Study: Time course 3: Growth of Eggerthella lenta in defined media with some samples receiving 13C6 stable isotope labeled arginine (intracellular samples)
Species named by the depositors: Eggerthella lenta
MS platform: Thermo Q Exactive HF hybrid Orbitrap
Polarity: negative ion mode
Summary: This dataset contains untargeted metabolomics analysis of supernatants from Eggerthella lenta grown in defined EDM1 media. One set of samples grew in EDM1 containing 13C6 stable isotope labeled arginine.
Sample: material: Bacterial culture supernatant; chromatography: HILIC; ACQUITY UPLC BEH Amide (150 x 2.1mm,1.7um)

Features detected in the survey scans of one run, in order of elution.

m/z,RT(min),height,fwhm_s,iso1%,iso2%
146.972,6.27,1.2e4,13,-,-
377.814,6.27,1.1e4,33,-,-
544.726,6.27,9.0e3,4,-,-
281.854,6.27,9.0e3,5,-,-
125.036,6.27,8.3e3,22,-,-
158.046,6.27,8.1e3,7,-,-
190.979,6.27,7.6e3,3,-,-
173.082,6.27,7.4e3,7,-,-
84.991,6.27,7.3e3,11,-,-
250.884,6.28,1.4e4,19,-,-
200.023,6.28,1.3e4,54,-,-
409.824,6.28,1.2e4,61,-,-
146.941,6.28,1.0e4,6,-,-
91.008,6.28,9.6e3,8,-,-
182.989,6.28,7.7e3,10,-,-
128.063,6.28,7.4e3,5,-,-
462.805,6.30,1.6e4,18,-,-
400.792,6.30,1.2e4,14,-,-
85.004,6.30,1.1e4,16,-,-
406.828,6.30,1.1e4,39,-,-
386.873,6.30,7.2e3,16,-,-
224.909,6.31,7.4e4,22,-,-
160.878,6.31,3.3e4,22,-,-
189.864,6.31,1.9e4,20,-,-
230.882,6.31,1.5e4,22,-,-
117.056,6.31,1.3e4,40,-,-
554.754,6.31,1.3e4,62,-,-
187.875,6.31,1.1e4,10,-,-
171.871,6.31,1.1e4,9,-,-
248.961,6.31,9.9e3,37,-,-
91.030,6.31,9.4e3,21,-,-
328.827,6.31,7.7e3,19,-,-
108.046,6.31,7.7e3,4,-,-
119.947,6.32,7.4e4,56,-,-
140.986,6.32,6.0e4,24,-,-
376.813,6.32,5.7e4,98,-,-
186.898,6.32,4.5e4,21,-,-
398.795,6.32,3.0e4,52,-,-
187.851,6.32,2.4e4,6,-,-
165.892,6.32,1.7e4,20,-,-
208.935,6.32,1.5e4,20,-,-
272.883,6.32,1.4e4,27,-,-
128.072,6.32,1.2e4,32,-,-
238.870,6.32,1.1e4,25,-,-
166.892,6.32,1.1e4,8,-,-
213.088,6.32,8.3e3,11,-,-
136.893,6.32,8.2e3,5,-,-
189.088,6.32,7.8e3,8,-,-
92.026,6.32,7.1e3,5,-,-
330.807,6.33,3.4e4,98,29,-
121.944,6.33,2.8e4,53,-,-
240.871,6.33,1.4e4,23,-,-
267.875,6.33,9.6e3,14,-,-
198.890,6.33,8.6e3,15,-,-
188.888,6.33,8.5e3,10,-,-
256.921,6.33,8.1e3,6,-,-
159.066,6.33,7.5e3,14,-,-
316.875,6.37,2.0e4,50,-,-
195.895,6.37,1.6e4,21,-,-
366.784,6.37,1.6e4,25,-,-
214.936,6.37,1.4e4,19,-,-
354.844,6.37,9.7e3,20,-,-
164.840,6.37,9.6e3,10,-,-
292.897,6.37,9.2e3,10,-,-
407.827,6.37,8.0e3,9,-,-
168.986,6.37,7.4e3,3,-,-
209.882,6.37,7.3e3,6,-,-
187.907,6.38,4.8e4,12,-,-
189.905,6.38,2.8e4,8,-,-
199.887,6.39,7.4e4,23,-,-
102.957,6.39,5.2e4,25,-,-
170.884,6.39,3.8e4,21,-,-
173.004,6.39,3.4e4,22,-,-
394.891,6.39,2.1e4,32,-,-
214.940,6.39,1.6e4,17,-,-
366.857,6.39,1.6e4,27,-,-
146.999,6.39,1.4e4,21,-,-
320.778,6.39,1.3e4,23,-,-
147.963,6.39,1.2e4,34,-,-
384.862,6.39,1.1e4,26,-,-
262.854,6.39,9.5e3,32,-,-
343.820,6.39,9.5e3,19,-,-
337.888,6.39,8.9e3,15,-,-
236.901,6.39,8.2e3,19,-,-
200.093,6.39,7.8e3,17,-,-
112.023,6.39,7.7e3,10,-,-
233.104,6.39,7.2e3,7,-,-
311.169,6.39,7.2e3,9,-,-
143.035,6.39,7.1e3,5,-,-
94.925,6.41,1.6e4,31,-,-
188.895,6.41,1.4e4,20,-,-
116.997,6.41,1.2e4,9,-,-
190.881,6.41,1.1e4,19,-,-
142.897,6.41,8.9e3,13,-,-
186.114,6.41,7.9e3,14,-,-
196.877,6.41,7.2e3,9,-,-
187.813,6.42,4.5e4,12,-,-
385.874,6.42,3.6e4,56,-,-
160.804,6.42,3.3e4,11,-,-
189.809,6.42,3.2e4,19,-,-
162.801,6.42,3.0e4,3,-,-
215.881,6.42,2.6e4,20,-,-
214.824,6.42,1.4e4,12,-,-
393.850,6.42,1.3e4,27,-,-
368.781,6.42,1.1e4,25,-,-
297.827,6.42,9.8e3,22,-,-
145.931,6.42,8.7e3,7,-,-
92.920,6.43,2.6e4,71,-,-
238.858,6.43,2.6e4,23,-,-
472.834,6.43,2.1e4,28,-,-
160.850,6.43,1.7e4,11,-,-
357.826,6.43,1.2e4,6,-,-
118.030,6.43,9.7e3,15,-,-
453.861,6.43,9.2e3,17,-,-
390.763,6.43,8.7e3,16,-,-
457.798,6.43,8.3e3,23,-,-
186.934,6.43,7.2e3,3,-,-
160.853,6.43,7.2e3,7,-,-
189.908,6.44,2.7e4,11,-,-
213.884,6.44,1.5e4,14,-,-
159.879,6.44,1.3e4,22,-,-
128.063,6.44,1.0e4,10,-,-
160.881,6.46,3.6e4,15,-,-
91.008,6.46,1.9e4,6,-,-
117.043,6.46,1.0e4,20,-,-
164.876,6.46,1.0e4,18,-,-
212.017,6.47,1.6e4,20,-,-
167.889,6.47,1.4e4,19,-,-
332.805,6.47,1.3e4,23,-,-
189.812,6.48,2.5e4,10,-,-
92.928,6.48,2.1e4,28,-,-
113.009,6.48,1.7e4,21,-,-
112.965,6.48,1.4e4,6,-,-
212.135,6.48,1.3e4,12,-,-
171.871,6.48,9.8e3,12,-,-
190.979,6.48,9.7e3,12,-,-
95.025,6.48,8.3e3,29,-,-
464.803,6.48,7.5e3,9,-,-
212.885,6.49,7.4e4,21,-,-
161.843,6.49,6.1e4,23,-,-
153.900,6.49,5.5e4,23,-,-
90.988,6.49,5.1e4,6,-,-
122.894,6.49,4.8e4,20,-,-
248.887,6.49,3.7e4,60,-,-
138.907,6.49,3.5e4,72,-,-
378.811,6.49,2.2e4,28,-,-
130.875,6.49,2.0e4,24,-,-
104.954,6.49,1.8e4,34,-,-
179.903,6.49,1.3e4,28,-,-
100.905,6.49,1.2e4,7,-,-
94.917,6.49,1.2e4,54,-,-
256.955,6.49,1.2e4,25,-,-
164.797,6.49,1.1e4,21,-,-
232.764,6.49,1.1e4,15,-,-
254.919,6.49,8.5e3,13,-,-
228.905,6.49,7.4e3,6,-,-
145.862,6.51,3.5e4,21,-,-
139.873,6.51,2.4e4,22,-,-
240.856,6.51,1.8e4,15,-,-
316.801,6.51,1.5e4,19,-,-
117.021,6.51,1.3e4,34,-,-
108.936,6.51,1.1e4,7,-,-
185.871,6.51,8.7e3,11,-,-
138.860,6.52,4.5e4,66,-,-
187.871,6.52,2.9e4,15,-,-
61.991,6.52,1.4e4,7,-,-
134.837,6.52,1.4e4,7,-,-
216.884,6.52,9.2e3,16,-,-
265.877,6.53,2.7e4,21,-,-
189.866,6.53,2.6e4,19,-,-
113.989,6.53,1.9e4,13,-,-
125.899,6.53,1.5e4,19,-,-
375.845,6.53,1.1e4,15,-,-
215.010,6.53,9.5e3,27,-,-
318.872,6.53,7.3e3,5,-,-
160.805,6.54,4.1e4,8,-,-
162.879,6.54,3.0e4,12,-,-
217.878,6.54,1.0e4,17,-,-
215.074,6.54,8.8e3,10,-,-
129.976,6.56,5.9e4,7,-,-
162.876,6.56,3.5e4,13,-,-
174.865,6.56,3.2e4,26,-,-
187.853,6.56,3.0e4,16,-,-
189.848,6.56,1.9e4,19,-,-
168.876,6.56,1.8e4,25,-,-
160.834,6.56,1.8e4,8,-,-
160.836,6.56,1.7e4,5,-,-
168.981,6.56,1.7e4,43,-,-
189.850,6.56,1.6e4,4,-,-
403.879,6.56,1.6e4,32,-,-
192.933,6.56,1.1e4,5,-,-
338.841,6.56,9.1e3,10,-,-
170.046,6.56,8.2e3,16,-,-
158.046,6.56,8.2e3,7,-,-
354.844,6.56,7.9e3,5,-,-
187.844,6.56,7.9e3,19,-,-
190.859,6.57,5.5e4,22,-,-
112.964,6.57,1.6e4,17,-,-
195.855,6.57,9.9e3,7,-,-
187.098,6.57,9.3e3,33,-,-
339.838,6.58,6.6e4,25,-,-
341.836,6.58,2.6e4,26,-,-
165.837,6.58,2.2e4,23,-,-
124.891,6.58,1.5e4,20,-,-
189.868,6.58,1.5e4,22,-,-
175.001,6.58,1.5e4,23,-,-
124.886,6.58,1.4e4,37,-,-
307.896,6.58,1.3e4,19,-,-
234.872,6.58,9.5e3,3,-,-
74.025,6.58,8.6e3,9,-,-
169.874,6.59,7.5e3,10,-,-
186.864,6.62,3.2e4,12,-,-
172.830,6.62,2.0e4,11,-,-
198.874,6.62,1.8e4,7,-,-
304.862,6.62,1.1e4,4,-,-
213.073,6.62,1.1e4,19,-,-
128.072,6.62,1.0e4,10,-,-
355.885,6.62,9.8e3,4,-,-
232.854,6.63,7.6e4,7,-,-
327.859,6.63,6.6e4,26,-,-
269.845,6.63,6.3e4,6,-,-
196.877,6.63,6.1e4,6,-,-
284.838,6.63,5.6e4,11,-,-
234.851,6.63,5.3e4,4,-,-
248.922,6.63,5.0e4,12,-,-
260.816,6.63,4.5e4,7,-,-
279.857,6.63,4.4e4,30,-,-
125.873,6.63,4.4e4,11,-,-
184.868,6.63,3.7e4,7,-,-
239.852,6.63,3.3e4,7,-,-
220.845,6.63,3.3e4,6,-,-
224.827,6.63,3.2e4,10,-,-
209.834,6.63,3.2e4,7,-,-
263.856,6.63,3.2e4,6,-,-
220.853,6.63,2.8e4,4,-,-
222.830,6.63,2.7e4,14,-,-
168.836,6.63,2.4e4,12,-,-
222.842,6.63,2.4e4,4,-,-
201.802,6.63,2.3e4,5,-,-
64.455,6.63,2.3e4,6,-,-
127.870,6.63,2.1e4,12,-,-
63.956,6.63,2.1e4,5,-,-
361.875,6.63,2.0e4,7,-,-
184.877,6.63,2.0e4,7,-,-
217.850,6.63,1.9e4,7,-,-
268.848,6.63,1.9e4,6,-,-
238.924,6.63,1.8e4,6,-,-
63.957,6.63,1.7e4,5,-,-
222.850,6.63,1.7e4,5,-,-
243.882,6.63,1.4e4,4,-,-
193.816,6.63,1.3e4,5,-,-
193.854,6.63,1.3e4,11,-,-
138.882,6.63,1.3e4,4,-,-
174.840,6.63,1.3e4,9,-,-
323.867,6.63,1.1e4,10,-,-
193.900,6.63,1.1e4,6,-,-
163.914,6.63,8.5e3,5,-,-
182.901,6.63,8.1e3,4,-,-
223.840,6.64,5.1e4,6,-,-
182.871,6.64,4.9e4,6,-,-
245.895,6.64,4.0e4,25,-,-
218.877,6.64,3.8e4,14,-,-
173.829,6.64,3.6e4,5,-,-
266.851,6.64,3.4e4,7,-,-
148.910,6.64,2.1e4,9,-,-
262.892,6.64,1.9e4,3,-,-
241.849,6.64,1.8e4,8,-,-
292.870,6.64,1.6e4,32,-,-
343.828,6.64,1.5e4,5,-,-
64.456,6.64,1.5e4,11,-,-
166.866,6.64,1.3e4,9,-,-
295.874,6.64,1.2e4,4,-,-
186.934,6.64,1.2e4,12,-,-
242.883,6.64,1.1e4,7,-,-
174.829,6.64,8.1e3,4,-,-
282.841,6.65,6.7e4,8,-,-
194.898,6.65,2.9e4,10,-,-
281.854,6.65,2.0e4,9,-,-
246.864,6.65,1.9e4,14,-,-
286.835,6.65,1.3e4,5,-,-
335.835,6.65,1.3e4,4,-,-
172.842,6.65,1.3e4,9,-,-
179.841,6.65,1.2e4,4,-,-
185.947,6.65,1.2e4,6,-,-
273.884,6.65,9.3e3,10,-,-
225.897,6.67,5.8e4,18,-,-
255.927,6.67,3.5e4,9,-,-
188.942,6.67,2.5e4,12,-,-
368.858,6.67,1.6e4,16,-,-
320.827,6.67,1.3e4,4,-,-
315.938,6.67,1.2e4,7,-,-
175.909,6.67,1.1e4,9,-,-
212.020,6.67,1.1e4,8,-,-
175.887,6.67,9.9e3,6,-,-
229.937,6.68,6.0e4,12,-,-
271.921,6.68,3.3e4,11,-,-
348.859,6.68,2.4e4,15,-,-
227.895,6.68,1.9e4,12,-,-
273.918,6.68,1.1e4,10,-,-
197.852,6.68,9.4e3,27,-,-
182.920,6.68,9.0e3,4,-,-
203.937,6.68,8.2e3,5,-,-
228.905,6.69,1.3e4,8,-,-
112.964,6.69,1.0e4,10,-,-
144.916,6.70,3.1e4,7,-,-
265.956,6.71,1.2e4,9,-,-
319.857,6.73,1.2e4,6,-,-
141.002,6.73,1.1e4,3,-,-
133.924,6.73,7.9e3,4,-,-
161.903,6.74,2.7e4,24,-,-
229.901,6.74,2.7e4,15,-,-
174.887,6.74,2.6e4,13,-,-
137.898,6.74,1.6e4,9,-,-
220.873,6.74,1.5e4,14,-,-
131.091,6.74,1.2e4,4,-,-
115.917,6.75,7.0e4,5,-,-
164.898,6.75,5.5e4,32,-,-
144.917,6.75,5.0e4,6,-,-
334.892,6.75,4.8e4,14,-,-
175.925,6.75,4.1e4,38,-,-
299.777,6.75,3.2e4,15,-,-
256.847,6.75,3.2e4,14,-,-
201.906,6.75,3.0e4,17,-,-
120.908,6.75,2.8e4,17,-,-
200.851,6.75,2.8e4,21,-,-
159.939,6.75,2.8e4,18,-,-
183.934,6.75,2.5e4,47,-,-
174.930,6.75,2.3e4,47,-,-
166.895,6.75,2.0e4,32,-,-
326.862,6.75,2.0e4,14,-,-
310.842,6.75,1.9e4,8,-,-
173.968,6.75,1.8e4,50,-,-
221.875,6.75,1.5e4,7,-,-
324.863,6.75,1.5e4,12,-,-
117.913,6.75,1.4e4,3,-,-
127.942,6.75,1.3e4,17,-,-
185.911,6.75,1.1e4,6,-,-
225.905,6.75,1.0e4,6,-,-
344.887,6.75,9.8e3,6,-,-
290.854,6.76,2.6e4,48,-,-
151.874,6.76,2.3e4,24,-,-
314.835,6.76,2.0e4,14,-,-
389.811,6.76,1.7e4,12,-,-
159.919,6.76,1.3e4,8,-,-
96.009,6.76,8.4e3,7,-,-
115.916,6.79,7.6e4,8,-,-
184.916,6.79,2.2e4,20,-,-
295.736,6.79,1.9e4,14,-,-
254.794,6.79,1.8e4,7,-,-
163.913,6.79,1.2e4,5,-,-
384.728,6.79,1.0e4,20,-,-
343.886,6.80,3.2e4,13,-,-
115.913,6.80,2.5e4,6,-,-
134.924,6.80,2.4e4,24,-,-
237.817,6.80,1.6e4,12,-,-
317.778,6.80,1.3e4,12,-,-
236.817,6.81,8.0e4,13,-,-
137.892,6.81,6.6e4,27,-,-
335.912,6.81,3.7e4,14,-,-
83.931,6.81,2.8e4,9,-,-
243.791,6.81,2.5e4,19,-,-
263.823,6.81,2.2e4,11,-,-
341.719,6.81,2.2e4,15,-,-
343.716,6.81,1.9e4,12,-,-
245.849,6.82,5.3e4,14,-,-
235.820,6.82,5.1e4,18,-,-
297.734,6.82,2.8e4,14,-,-
219.833,6.82,2.8e4,19,-,-
242.854,6.82,2.5e4,14,-,-
353.915,6.82,2.0e4,16,-,-
189.921,6.82,1.7e4,11,-,-
356.831,6.82,1.1e4,5,-,-
235.844,6.82,1.0e4,6,-,-
278.828,6.82,1.0e4,20,-,-
253.794,6.83,3.9e4,15,-,-
207.051,6.83,1.5e4,15,-,-
210.821,6.83,1.5e4,15,-,-
303.802,6.83,1.4e4,17,-,-
484.791,6.83,1.0e4,8,-,-
121.905,6.84,6.7e4,19,-,-
319.771,6.84,4.4e4,19,-,-
277.829,6.84,4.1e4,45,-,-
202.858,6.84,3.9e4,12,-,-
144.918,6.84,3.4e4,5,-,-
255.791,6.84,3.4e4,14,-,-
316.779,6.84,3.2e4,12,-,-
83.931,6.84,3.1e4,46,-,-
130.937,6.84,2.8e4,17,-,-
279.767,6.84,2.7e4,17,-,-
307.881,6.84,2.7e4,11,-,-
277.770,6.84,2.2e4,19,-,-
197.857,6.84,1.9e4,33,-,-
145.070,6.84,1.8e4,30,-,-
123.009,6.84,1.6e4,15,-,-
300.777,6.84,1.4e4,6,-,-
162.931,6.84,1.3e4,15,-,-
154.869,6.86,4.8e4,15,-,-
128.960,6.86,3.5e4,6,-,-
328.810,6.86,3.3e4,5,-,-
394.756,6.86,2.6e4,33,-,-
